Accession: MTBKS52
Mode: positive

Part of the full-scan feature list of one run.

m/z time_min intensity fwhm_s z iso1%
691.702 15.65 1.5e1 4 - -
576.535 15.66 5.0e1 12 - -
599.394 15.66 3.3e1 4 - -
589.556 15.66 2.2e1 7 - -
601.393 15.66 2.1e1 4 - -
541.184 15.66 1.4e1 3 - -
478.444 15.66 1.3e1 4 - -
540.535 15.67 4.5e1 5 - -
548.508 15.67 4.4e1 7 - -
525.511 15.67 2.0e1 7 - -
677.656 15.67 2.0e1 4 - -
494.806 15.67 1.8e1 8 - -
657.601 15.67 1.7e1 7 - -
424.367 15.67 1.5e1 4 - -
546.498 15.68 2.8e1 4 - -
655.581 15.68 1.1e1 3 - -
580.567 15.69 6.0e1 6 - -
146.978 15.69 3.1e1 5 - -
534.498 15.69 3.0e1 3 - -
651.650 15.69 2.3e1 3 - -
570.578 15.69 1.9e1 3 - -
470.457 15.69 1.6e1 4 - -
507.463 15.69 1.4e1 3 - -
114.018 15.69 1.3e1 5 - -
144.980 15.69 6.2e1 17 - -
141.981 15.69 6.0e1 8 - -
624.619 15.69 4.7e1 6 - -
642.590 15.69 3.0e1 9 - -
702.677 15.69 1.9e1 9 - -
547.499 15.69 1.7e1 5 - -
698.635 15.69 1.6e1 3 - -
585.483 15.69 1.3e1 6 - -
568.561 15.70 4.4e1 10 - -
582.582 15.71 5.2e1 8 - -
620.595 15.71 4.6e1 7 - -
658.615 15.71 3.3e1 5 1 64
609.610 15.71 3.2e1 5 - -
621.595 15.71 3.1e1 11 - -
601.539 15.71 2.2e1 7 - -
483.464 15.71 1.9e1 6 - -
136.019 15.71 1.3e1 12 - -
794.587 15.71 1.2e1 5 - -
578.559 15.72 6.5e1 24 - -
566.560 15.72 6.4e1 14 - -
632.606 15.72 4.5e1 10 - -
616.567 15.72 3.9e1 3 - -
510.498 15.72 3.9e1 8 - -
633.596 15.72 3.2e1 5 - -
555.581 15.72 2.2e1 4 - -
401.275 15.72 1.4e1 5 - -
136.024 15.72 1.4e1 5 - -
456.452 15.72 1.3e1 3 - -
522.494 15.73 4.5e1 5 - -
579.552 15.73 3.6e1 19 - -
651.625 15.73 3.2e1 5 - -
676.661 15.73 2.7e1 4 - -
698.653 15.73 1.9e1 4 - -
521.474 15.73 1.7e1 5 - -
554.559 15.74 5.0e1 6 - -
604.571 15.74 4.7e1 13 - -
581.570 15.74 3.0e1 3 - -
482.456 15.74 2.4e1 6 - -
588.535 15.75 4.1e1 7 - -
644.607 15.75 2.5e1 6 - -
537.503 15.75 2.5e1 4 - -
284.913 15.75 2.5e1 6 - -
532.480 15.75 2.4e1 7 - -
704.688 15.75 2.2e1 4 - -
699.639 15.75 2.2e1 6 - -
663.459 15.75 1.9e1 5 - -
728.682 15.75 1.6e1 7 - -
441.321 15.75 1.3e1 7 - -
538.524 15.75 6.1e1 8 - -
536.515 15.75 5.3e1 4 - -
620.588 15.75 4.8e1 5 - -
660.637 15.75 4.2e1 6 - -
595.589 15.75 3.8e1 11 - -
498.481 15.75 2.4e1 3 - -
103.957 15.75 2.0e1 5 - -
445.310 15.75 1.7e1 4 - -
596.592 15.76 4.4e1 7 - -
635.616 15.76 4.0e1 9 - -
674.638 15.76 3.1e1 10 - -
601.523 15.76 2.0e1 4 - -
670.605 15.76 1.9e1 4 - -
744.717 15.76 1.4e1 5 - -
634.616 15.77 5.8e1 34 - -
365.264 15.77 4.6e1 7 - -
841.508 15.77 2.8e1 6 - -
453.770 15.77 2.1e1 3 - -
651.651 15.77 1.9e1 4 - -
576.536 15.78 5.1e1 5 - -
589.534 15.78 2.2e1 4 - -
478.431 15.78 1.2e1 6 - -
592.575 15.79 5.6e1 19 - -
624.632 15.79 4.5e1 5 - -
541.552 15.79 2.0e1 4 - -
506.448 15.79 1.8e1 5 - -
243.886 15.80 5.2e1 5 - -
610.619 15.80 4.4e1 5 - -
638.649 15.80 4.1e1 6 - -
182.189 15.80 2.8e1 19 - -
554.547 15.80 5.6e1 5 - -
618.579 15.80 4.8e1 28 - -
690.670 15.80 2.7e1 7 - -
613.533 15.80 1.5e1 3 - -
114.015 15.80 1.3e1 4 - -
102.091 15.80 1.2e1 5 - -
606.584 15.81 5.5e1 10 - -
642.563 15.81 3.5e1 6 - -
685.624 15.81 2.3e1 5 - -
570.592 15.81 1.6e1 3 - -
646.603 15.82 5.3e1 4 - -
536.505 15.82 5.2e1 10 - -
619.577 15.82 4.1e1 5 - -
506.460 15.82 2.6e1 11 - -
245.883 15.82 2.2e1 8 - -
556.571 15.82 2.0e1 3 - -
718.711 15.82 2.0e1 4 - -
528.402 15.82 1.6e1 6 - -
580.566 15.83 6.3e1 10 - -
592.564 15.83 5.6e1 6 - -
562.515 15.83 5.5e1 5 - -
524.511 15.83 5.2e1 16 - -
658.601 15.83 4.1e1 7 - -
603.541 15.83 3.6e1 4 - -
398.209 15.83 3.5e1 4 - -
587.507 15.83 3.0e1 6 - -
337.276 15.83 2.6e1 7 - -
429.392 15.83 2.3e1 9 - -
608.595 15.84 5.6e1 15 - -
574.524 15.84 4.3e1 13 - -
567.550 15.84 3.9e1 16 - -
678.681 15.84 3.8e1 11 - -
534.488 15.84 3.7e1 8 - -
356.189 15.84 3.5e1 5 - -
591.548 15.84 3.5e1 6 - -
548.504 15.84 3.3e1 6 - -
471.250 15.84 3.2e1 5 - -
637.385 15.84 3.0e1 4 - -
561.497 15.84 2.9e1 10 - -
550.525 15.85 6.2e1 27 - -
636.615 15.85 5.6e1 4 1 64
602.550 15.85 4.5e1 10 - -
611.616 15.85 2.9e1 6 - -
673.624 15.85 2.9e1 4 - -
691.678 15.85 1.7e1 3 - -
250.174 15.85 1.7e1 5 - -
384.340 15.86 5.1e1 9 - -
540.537 15.86 5.0e1 4 - -
644.599 15.86 3.5e1 8 - -
614.546 15.86 3.2e1 3 - -
645.598 15.86 2.8e1 7 - -
549.509 15.86 2.6e1 5 - -
495.458 15.86 1.9e1 4 - -
633.427 15.86 1.7e1 7 - -
604.565 15.86 5.9e1 11 - -
535.486 15.86 3.6e1 4 - -
647.613 15.86 3.2e1 10 - -
357.250 15.86 2.1e1 9 - -
545.470 15.86 1.7e1 7 - -
613.617 15.86 1.4e1 4 - -
141.985 15.87 4.1e1 13 - -
607.591 15.87 3.3e1 10 - -
507.264 15.87 3.1e1 5 - -
584.594 15.87 2.2e1 5 - -
138.977 15.87 1.3e1 2 - -
622.614 15.88 6.8e1 8 - -
610.610 15.88 4.9e1 5 - -
616.570 15.88 4.6e1 8 - -
588.534 15.88 4.0e1 7 - -
619.582 15.88 3.3e1 4 - -
675.637 15.88 3.1e1 7 - -
651.639 15.88 3.0e1 7 - -
643.587 15.88 2.0e1 4 - -
578.555 15.89 6.6e1 3 - -
640.569 15.89 3.0e1 3 - -
539.521 15.89 2.9e1 8 - -
691.510 15.89 1.9e1 4 - -
103.952 15.89 1.6e1 5 - -
554.558 15.90 5.5e1 5 - -
562.525 15.90 5.1e1 14 - -
676.643 15.90 3.8e1 4 - -
589.532 15.90 2.9e1 6 - -
686.658 15.90 2.0e1 4 - -
679.694 15.90 1.5e1 4 - -
136.020 15.90 1.4e1 7 - -
594.585 15.91 6.0e1 32 - -
143.959 15.91 5.8e1 26 - -
646.613 15.91 4.7e1 14 - -
664.648 15.91 3.9e1 4 - -
718.701 15.91 2.5e1 2 - -
615.409 15.91 2.0e1 4 - -
598.624 15.91 1.9e1 5 - -
660.629 15.91 4.9e1 13 - -
558.492 15.91 2.4e1 7 - -
511.480 15.91 2.1e1 6 - -
576.537 15.92 6.9e1 10 - -
564.545 15.92 6.6e1 3 - -
648.626 15.92 5.6e1 8 - -
